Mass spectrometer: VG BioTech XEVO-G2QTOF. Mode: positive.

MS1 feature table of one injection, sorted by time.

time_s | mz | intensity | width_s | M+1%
874 | 143.961 | 1.9e2 | 5 | -
875 | 142.962 | 2.4e2 | 3 | -
875 | 156.966 | 2.1e2 | 5 | -
875 | 154.968 | 1.5e2 | 3 | -
875 | 147.930 | 1.0e2 | 2 | -
876 | 163.967 | 1.1e2 | 2 | -
876 | 164.949 | 1.3e2 | 2 | -
877 | 146.937 | 2.1e2 | 5 | -
877 | 186.983 | 1.1e2 | 15 | -
877 | 161.968 | 1.6e2 | 2 | -
877 | 163.947 | 1.5e2 | 3 | -
878 | 117.935 | 3.5e2 | 2 | -
878 | 142.967 | 1.6e2 | 5 | -
878 | 112.957 | 1.3e2 | 2 | -
878 | 139.961 | 2.5e2 | 2 | -
879 | 184.986 | 2.8e2 | 3 | -
879 | 140.995 | 1.2e2 | 4 | -
879 | 303.883 | 1.2e2 | 1 | -
879 | 163.937 | 2.8e2 | 4 | -
879 | 96.960 | 2.1e2 | 8 | -
879 | 97.963 | 1.2e2 | 1 | -
879 | 128.971 | 1.0e2 | 4 | -
879 | 297.075 | 1.0e2 | 4 | -
880 | 107.949 | 2.7e2 | 8 | -
882 | 136.956 | 1.2e2 | 5 | -
882 | 145.929 | 3.3e2 | 6 | -
882 | 171.997 | 1.2e2 | 3 | -
883 | 154.966 | 1.2e2 | 1 | -
883 | 235.870 | 1.0e2 | 6 | -
883 | 258.885 | 1.8e2 | 9 | -
883 | 156.966 | 2.3e2 | 5 | -
883 | 146.940 | 1.5e2 | 2 | -
883 | 187.951 | 1.4e2 | 2 | -
884 | 97.969 | 2.6e2 | 9 | -
885 | 163.963 | 1.0e2 | 2 | -
886 | 117.931 | 2.5e2 | 13 | -
886 | 140.995 | 1.6e2 | 2 | -
886 | 161.969 | 1.2e2 | 2 | -
886 | 182.985 | 3.6e2 | 6 | -
886 | 112.955 | 1.0e2 | 3 | -
887 | 184.986 | 2.0e2 | 8 | -
887 | 143.963 | 1.9e2 | 4 | -
887 | 147.930 | 1.1e2 | 5 | -
887 | 171.991 | 1.7e2 | 3 | 12
887 | 146.934 | 1.4e2 | 3 | -
887 | 107.948 | 2.0e2 | 2 | -
887 | 187.964 | 1.4e2 | 4 | -
887 | 164.948 | 1.3e2 | 3 | -
888 | 107.953 | 1.4e2 | 2 | -
889 | 136.952 | 1.4e2 | 6 | -
891 | 96.962 | 1.8e2 | 4 | -
891 | 171.147 | 1.0e2 | 3 | -
891 | 182.964 | 1.0e2 | 4 | -
891 | 263.863 | 1.0e2 | 4 | -
891 | 145.926 | 3.2e2 | 4 | -
891 | 156.963 | 1.7e2 | 5 | -
892 | 154.967 | 2.1e2 | 5 | -
892 | 145.953 | 1.4e2 | 7 | -
892 | 114.972 | 1.3e2 | 4 | -
892 | 143.958 | 3.6e2 | 7 | -
892 | 107.953 | 1.8e2 | 2 | -
893 | 140.992 | 1.3e2 | 2 | -
893 | 153.129 | 1.0e2 | 1 | -
893 | 275.886 | 1.7e2 | 3 | -
894 | 258.882 | 1.2e2 | 2 | -
894 | 145.923 | 1.2e2 | 2 | -
894 | 145.957 | 1.1e2 | 5 | -
894 | 149.930 | 1.0e2 | 2 | -
895 | 136.947 | 1.9e2 | 3 | -
896 | 145.953 | 1.8e2 | 2 | -
896 | 200.971 | 1.3e2 | 2 | -
896 | 89.938 | 1.2e2 | 3 | -
897 | 241.887 | 1.1e2 | 1 | -
